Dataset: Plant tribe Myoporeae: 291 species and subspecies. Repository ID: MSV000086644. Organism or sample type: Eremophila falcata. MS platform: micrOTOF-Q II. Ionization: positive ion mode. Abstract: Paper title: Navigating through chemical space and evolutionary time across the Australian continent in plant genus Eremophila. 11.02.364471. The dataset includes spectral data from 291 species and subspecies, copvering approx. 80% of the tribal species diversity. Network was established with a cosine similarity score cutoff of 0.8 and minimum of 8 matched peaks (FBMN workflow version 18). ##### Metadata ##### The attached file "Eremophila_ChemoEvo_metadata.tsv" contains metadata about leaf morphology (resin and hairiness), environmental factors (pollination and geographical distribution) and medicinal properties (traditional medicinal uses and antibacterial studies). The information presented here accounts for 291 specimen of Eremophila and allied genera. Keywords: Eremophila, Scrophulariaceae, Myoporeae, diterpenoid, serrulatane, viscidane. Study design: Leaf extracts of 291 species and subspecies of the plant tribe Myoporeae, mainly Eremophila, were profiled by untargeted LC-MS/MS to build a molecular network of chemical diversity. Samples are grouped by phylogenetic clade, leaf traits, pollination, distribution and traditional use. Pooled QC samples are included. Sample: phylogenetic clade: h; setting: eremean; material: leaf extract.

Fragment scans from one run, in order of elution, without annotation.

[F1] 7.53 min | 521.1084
strong (>30%): 317.064 271.060 177.056
medium (5-30%): 272.065 318.070 109.025 187.058 85.028 69.031 127.038 361.083 319.067 321.090 121.097

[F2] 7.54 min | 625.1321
strong (>30%): 287.054
medium (5-30%): 177.055 288.056
weak (<5%): 178.058 625.131 289.065 449.169 339.109 321.098 428.945 149.073 325.096 340.104 521.052

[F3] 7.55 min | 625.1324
strong (>30%): 287.055
medium (5-30%): 177.054 288.058
weak (<5%): 339.108 178.056 289.061 145.027 287.173 321.099 286.988

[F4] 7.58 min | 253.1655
strong (>30%): 192.116 235.168 113.060
medium (5-30%): 175.113 217.155 121.099 71.049 119.089 111.080 179.107 135.078 93.070 161.096 97.063

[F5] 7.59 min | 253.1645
strong (>30%): 192.114 113.060 235.168
medium (5-30%): 133.100 111.081 179.106 119.085 175.112 163.112 157.102 193.121 217.160 147.118 93.070

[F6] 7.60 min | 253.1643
strong (>30%): 192.115 113.060 235.167
medium (5-30%): 111.080 163.112 193.120 179.108 133.102 175.114 217.157 157.099 119.087 177.092 107.086

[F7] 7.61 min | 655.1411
strong (>30%): 317.066
medium (5-30%): 318.067 177.054 319.070
weak (<5%): 339.105 178.060 318.193 253.235 235.168 211.108 317.226 302.048 321.690 321.130

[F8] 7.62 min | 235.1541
strong (>30%): 192.115 113.059
medium (5-30%): 177.090 157.101 105.067 107.085 133.100 93.072 95.084 163.112 193.122 119.085 69.071 111.082

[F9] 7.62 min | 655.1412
strong (>30%): 317.067
medium (5-30%): 177.053 318.071
weak (<5%): 178.057 163.040 339.109 321.107 302.045 319.147 253.187 177.127 319.070 610.355

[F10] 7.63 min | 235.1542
strong (>30%): 192.115
medium (5-30%): 177.091 133.103 119.084 137.094 113.061 111.082 193.120 179.109 105.071 163.111 161.095 93.068 135.079

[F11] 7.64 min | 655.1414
strong (>30%): 317.066
medium (5-30%): 177.054 318.069 339.103
weak (<5%): 319.069 163.051 85.036 145.029 317.216 315.057 359.238 321.088 235.202

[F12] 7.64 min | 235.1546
strong (>30%): 192.115 177.092 113.059
medium (5-30%): 111.080 163.110 179.106 133.100 107.086 175.112 193.116 123.079 119.084 135.079 97.065

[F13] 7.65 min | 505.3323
strong (>30%): 235.169 253.179
medium (5-30%): 236.170 177.058 254.179
weak (<5%): 253.259 105.068 339.105 218.156

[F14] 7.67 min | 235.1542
strong (>30%): 192.114 113.058 111.081
medium (5-30%): 177.090 179.107 107.084 133.102 119.087 193.118 105.069 93.072 163.112 217.166 121.104

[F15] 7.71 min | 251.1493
strong (>30%): 192.116 113.060 133.100 175.114
medium (5-30%): 111.080 119.086 235.168 163.114 179.106 109.067 131.085 217.161 107.084 105.071

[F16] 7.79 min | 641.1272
strong (>30%): 177.056
medium (5-30%): 339.108 321.097 303.049 178.059
weak (<5%): 304.056 302.279 195.064 333.059 117.032 145.033

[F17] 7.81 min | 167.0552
strong (>30%): 77.039 91.054 93.069
medium (5-30%): 79.053 95.049 121.067 81.033 92.057 78.047 149.053 95.008 95.110 149.080 53.037

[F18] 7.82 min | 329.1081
strong (>30%): 121.065 167.069 149.060 93.070
medium (5-30%): 168.072 85.029 122.066 150.067 97.027 69.035 91.053 147.118 141.096 165.094

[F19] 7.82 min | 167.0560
strong (>30%): 91.055 77.038 93.069
medium (5-30%): 121.065 95.049 81.033 103.055 78.043 79.053 94.076 107.052
weak (<5%): 106.037 92.055 132.053

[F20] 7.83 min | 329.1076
strong (>30%): 167.072 121.066 149.060 93.070
medium (5-30%): 150.062 91.057 85.028 69.031 168.079 79.053 94.072 77.039
weak (<5%): 123.081 267.198

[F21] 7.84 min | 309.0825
strong (>30%): 163.040
medium (5-30%): 164.040 145.025 135.041 177.063 165.042 81.075
weak (<5%): 117.036 147.043 107.084

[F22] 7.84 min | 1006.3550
strong (>30%): 512.210 329.123 167.069
medium (5-30%): 513.216 330.123 297.106 168.073 149.062 510.251 938.850 331.138

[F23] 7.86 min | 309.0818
strong (>30%): 163.040
medium (5-30%): 145.032 164.043 135.044
weak (<5%): 177.057 147.046 89.037 117.039 165.041 111.043 119.091 164.091 189.087 163.136

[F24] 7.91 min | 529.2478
strong (>30%): 177.054
medium (5-30%): 178.060 339.110
weak (<5%): 173.157 220.072 238.102 313.152 321.102 235.156

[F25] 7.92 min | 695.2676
strong (>30%): 291.086 177.055 167.034 309.095
medium (5-30%): 97.031 292.087 207.136 310.095 168.037 178.057 245.081 225.145 208.141
weak (<5%): 273.077

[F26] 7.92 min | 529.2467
strong (>30%): 177.055
medium (5-30%): 178.059 339.107
weak (<5%): 340.109 145.055 321.092 145.026 81.066 361.064 445.234 195.075 149.054 95.089 321.205

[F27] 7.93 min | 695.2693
strong (>30%): 291.084 167.035 177.056 309.096 97.028
medium (5-30%): 207.140 292.090 168.038 178.060 310.104 245.082 273.074
weak (<5%): 225.146 98.029

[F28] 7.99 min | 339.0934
strong (>30%): 177.055 145.030
medium (5-30%): 178.060 85.027 149.059 321.094 289.123
weak (<5%): 147.117 305.193 89.042 109.031 149.141 167.121 81.034

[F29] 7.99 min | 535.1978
strong (>30%): 177.056
medium (5-30%): 178.057 339.106 321.093
weak (<5%): 145.031 340.105 195.063 322.109 233.151 168.962 109.031 163.041 335.226

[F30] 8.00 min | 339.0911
strong (>30%): 177.056 145.031
medium (5-30%): 85.029 178.062 229.128
weak (<5%): 127.037 69.032 117.032 146.031 137.058 171.141 81.038 215.125 145.102
